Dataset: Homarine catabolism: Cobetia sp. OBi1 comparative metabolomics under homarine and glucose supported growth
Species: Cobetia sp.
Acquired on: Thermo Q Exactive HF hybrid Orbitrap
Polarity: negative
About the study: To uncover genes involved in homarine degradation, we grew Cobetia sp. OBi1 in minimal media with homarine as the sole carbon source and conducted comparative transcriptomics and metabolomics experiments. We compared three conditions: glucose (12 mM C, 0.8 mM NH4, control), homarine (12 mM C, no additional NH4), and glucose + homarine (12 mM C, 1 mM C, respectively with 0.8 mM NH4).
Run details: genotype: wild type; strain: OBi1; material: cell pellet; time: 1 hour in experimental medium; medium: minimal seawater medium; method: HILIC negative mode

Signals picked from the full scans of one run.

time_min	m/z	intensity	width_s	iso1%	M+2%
16.85	237.089	3.0e4	24	-	-
16.85	229.084	2.9e4	39	-	-
16.85	132.039	2.9e4	28	-	-
16.85	218.105	2.9e4	6	-	-
16.85	197.083	2.9e4	6	-	-
16.87	86.024	2.9e5	147	-	-
16.87	107.024	2.8e5	44	-	-
16.87	123.055	2.7e5	148	9	-
16.87	124.050	2.3e5	75	-	-
16.87	108.019	2.0e5	23	-	-
16.87	186.078	1.6e5	82	15	-
16.87	149.046	1.5e5	22	-	-
16.87	177.077	1.4e5	24	-	-
16.87	65.997	1.3e5	22	-	-
16.87	144.056	1.1e5	14	-	-
16.87	96.056	1.1e5	91	-	-
16.87	190.073	1.0e5	15	-	-
16.87	139.050	9.1e4	22	-	-
16.87	127.050	8.1e4	41	-	-
16.87	135.030	7.2e4	11	-	-
16.87	216.089	6.7e4	34	-	-
16.87	191.093	5.4e4	21	-	-
16.87	126.030	4.3e4	16	-	-
16.87	149.054	3.7e4	53	-	-
16.87	168.077	3.6e4	23	-	-
16.87	108.044	3.3e4	47	-	-
16.87	168.041	3.2e4	19	-	-
16.87	149.035	2.9e4	22	-	-
16.89	94.003	8.2e4	20	-	-
16.89	135.067	5.4e4	24	-	-
16.89	117.045	4.0e4	21	-	-
16.89	117.020	3.7e4	9	-	-
16.89	232.084	3.2e4	11	-	-
16.89	199.073	3.1e4	14	-	-
16.89	203.057	2.9e4	13	-	-
16.90	132.019	4.0e4	102	-	-
16.92	96.976	2.9e5	6	-	-
16.92	98.966	1.4e5	30	-	-
16.92	204.088	4.2e4	77	-	-
16.92	196.976	3.7e4	7	-	-
16.92	134.046	3.0e4	48	-	-
16.94	98.024	2.8e5	157	-	-
16.94	90.970	1.6e5	117	-	-
16.94	76.003	1.4e5	22	-	-
16.94	61.017	1.3e5	9	-	-
16.94	198.954	6.7e4	128	-	-
16.94	245.170	5.5e4	26	-	-
16.94	255.100	3.7e4	14	-	-
16.94	123.030	3.7e4	17	-	-
16.94	93.019	3.6e4	9	-	-
16.94	95.060	3.3e4	50	-	-
16.94	158.035	3.2e4	26	-	-
16.96	61.027	6.0e4	35	-	-
16.97	196.928	3.6e4	57	-	-
16.97	138.940	3.0e4	58	-	-
16.99	73.016	4.7e4	10	-	-
16.99	96.044	3.7e4	30	-	-
16.99	94.994	3.0e4	46	-	-
16.99	147.056	2.9e4	7	-	-
17.02	61.998	1.0e5	14	-	-
17.04	122.035	2.6e5	9	-	-
17.08	134.972	3.2e4	45	-	-
17.11	300.904	3.3e4	26	-	-
17.14	96.976	2.7e5	6	-	-
17.14	125.899	6.1e4	33	-	-
17.16	185.010	2.9e4	29	-	-
17.18	122.035	2.4e5	6	-	-
17.18	74.993	2.2e5	53	-	-
17.18	107.933	6.7e4	118	-	-
17.18	172.051	3.1e4	26	-	-
17.20	224.915	3.8e4	152	-	-
17.20	221.154	2.9e4	76	-	-
17.28	176.941	3.4e4	7	-	-
17.28	169.097	3.1e4	10	-	-
17.28	61.010	3.1e4	14	-	-
17.28	199.073	3.0e4	24	-	-
17.28	164.065	3.0e4	25	-	-
17.30	120.056	2.8e5	15	-	-
17.30	61.004	4.1e4	10	-	-
17.30	102.988	3.7e4	47	-	-
17.30	111.008	3.4e4	77	-	-
17.30	239.105	3.0e4	8	-	-
17.30	125.071	2.9e4	73	-	-
17.32	98.024	2.7e5	62	-	-
17.32	117.019	8.2e4	6	-	-
17.32	177.041	3.9e4	21	-	-
17.34	117.055	3.9e4	14	-	-
17.34	73.016	3.6e4	24	-	-
17.34	123.030	3.2e4	21	-	-
17.34	146.096	2.9e4	100	-	-
17.35	61.036	6.5e4	24	-	-
17.35	243.100	4.4e4	39	-	-
17.37	99.055	3.3e4	11	-	-
17.39	76.987	1.5e5	17	-	-
17.39	172.070	2.9e4	9	-	-
17.40	98.966	1.2e5	9	-	-
17.40	122.966	1.0e5	127	-	-
17.40	183.067	5.4e4	32	-	-
17.40	121.059	3.9e4	19	-	-
17.40	137.071	3.5e4	25	-	-
17.40	237.089	3.5e4	23	-	-
17.40	172.051	3.3e4	15	-	-
17.40	230.105	3.3e4	42	-	-
17.40	148.062	3.2e4	10	-	-
17.40	190.061	3.1e4	21	-	-
17.40	182.047	2.9e4	8	-	-
17.42	61.998	8.9e4	9	-	-
17.42	61.027	5.7e4	34	-	-
17.42	199.062	3.9e4	61	-	-
17.42	155.035	3.9e4	7	-	-
17.42	196.062	3.9e4	25	-	-
17.44	102.018	3.8e4	22	-	-
17.44	212.134	3.2e4	7	-	-
17.46	158.943	4.8e4	77	-	-
17.46	115.029	4.0e4	24	-	-
17.49	314.887	3.7e4	10	-	-
17.49	93.019	3.4e4	24	-	-
17.49	127.896	3.3e4	72	-	-
17.49	162.030	3.2e4	46	-	-
17.51	80.024	3.4e4	29	-	-
17.56	98.966	1.2e5	7	-	-
17.58	158.924	3.1e4	14	-	-
17.60	238.891	1.8e5	11	-	-
17.62	260.874	4.6e4	12	-	-
17.62	149.035	3.2e4	36	-	-
17.63	146.045	1.6e5	5	-	-
17.63	141.066	1.3e5	4	-	-
17.63	157.011	7.7e4	35	-	-
17.63	125.899	6.2e4	37	-	-
17.68	98.966	1.1e5	14	-	-
17.68	93.019	3.4e4	10	-	-
17.70	80.011	1.1e5	252	-	-
17.70	198.078	9.7e4	77	-	-
17.70	119.035	3.4e4	14	-	-
17.72	96.976	2.8e5	21	-	-
17.72	107.037	5.2e4	17	-	-
17.72	143.035	3.3e4	13	-	-
17.72	93.028	3.1e4	13	-	-
17.72	158.054	2.8e4	20	-	-
17.72	181.072	2.8e4	18	-	-
17.74	171.019	3.5e4	68	-	-
17.74	119.043	3.1e4	13	-	-
17.74	135.038	3.0e4	4	-	-
17.74	134.046	2.9e4	18	-	-
17.75	161.082	6.7e4	25	-	-
17.75	255.100	3.4e4	35	-	-
17.75	143.070	3.3e4	65	-	-
17.75	85.040	3.2e4	27	-	-
17.77	239.105	3.3e4	32	-	-
17.77	207.088	3.0e4	28	-	-
17.79	414.845	2.9e4	10	-	-
17.81	140.965	1.3e5	109	-	-
17.82	203.057	2.9e4	33	-	-
17.84	150.030	7.1e4	46	-	-
17.84	184.062	7.0e4	67	-	-
17.84	186.933	3.8e4	58	-	-
17.84	147.030	3.8e4	18	-	-
17.84	243.100	3.0e4	70	-	-
17.86	202.073	1.1e5	27	-	-
17.86	168.077	3.8e4	38	-	-
17.86	217.072	3.7e4	12	-	-
17.88	136.948	4.0e4	73	-	-
17.88	148.062	3.0e4	16	-	-
17.88	312.902	2.9e4	48	-	-
17.90	61.017	1.2e5	12	-	-
17.93	224.930	4.1e4	115	-	-
17.95	61.998	8.3e4	12	-	-
17.98	227.201	3.2e4	17	-	-
18.00	314.887	3.5e4	62	-	-
18.00	138.940	3.4e4	65	-	-
18.02	214.080	1.5e5	35	-	-
18.04	97.040	2.7e5	129	-	-
18.04	96.976	2.6e5	17	-	-
18.04	76.987	2.2e5	4	-	-
18.04	76.003	1.8e5	6	-	-
18.04	65.997	1.6e5	20	-	-
18.04	84.019	1.0e5	92	-	-
18.04	94.003	7.1e4	24	-	-
18.04	168.041	3.6e4	55	-	-
18.04	96.044	3.5e4	18	-	-
18.04	80.024	3.3e4	30	-	-
18.06	111.936	3.3e4	95	-	-
18.06	235.121	2.9e4	54	-	-
18.07	184.937	8.3e4	76	-	-
18.07	109.941	8.2e4	94	-	-
18.09	115.039	9.9e4	340	-	-
18.09	61.027	4.4e4	20	-	-
18.09	129.018	2.9e4	7	-	-
18.13	152.046	9.7e4	71	-	-
18.13	133.059	7.9e4	21	-	-
18.13	216.089	7.5e4	16	-	-
18.13	139.937	6.0e4	71	-	-
18.13	188.057	5.6e4	17	-	-
18.13	137.046	4.9e4	22	-	-
18.13	73.016	4.1e4	45	-	-
18.13	167.057	3.5e4	73	-	-
18.13	93.018	3.2e4	15	-	-
18.14	145.097	1.0e5	26	-	-
18.14	140.034	3.8e4	13	-	-
18.14	68.024	3.1e4	22	-	-
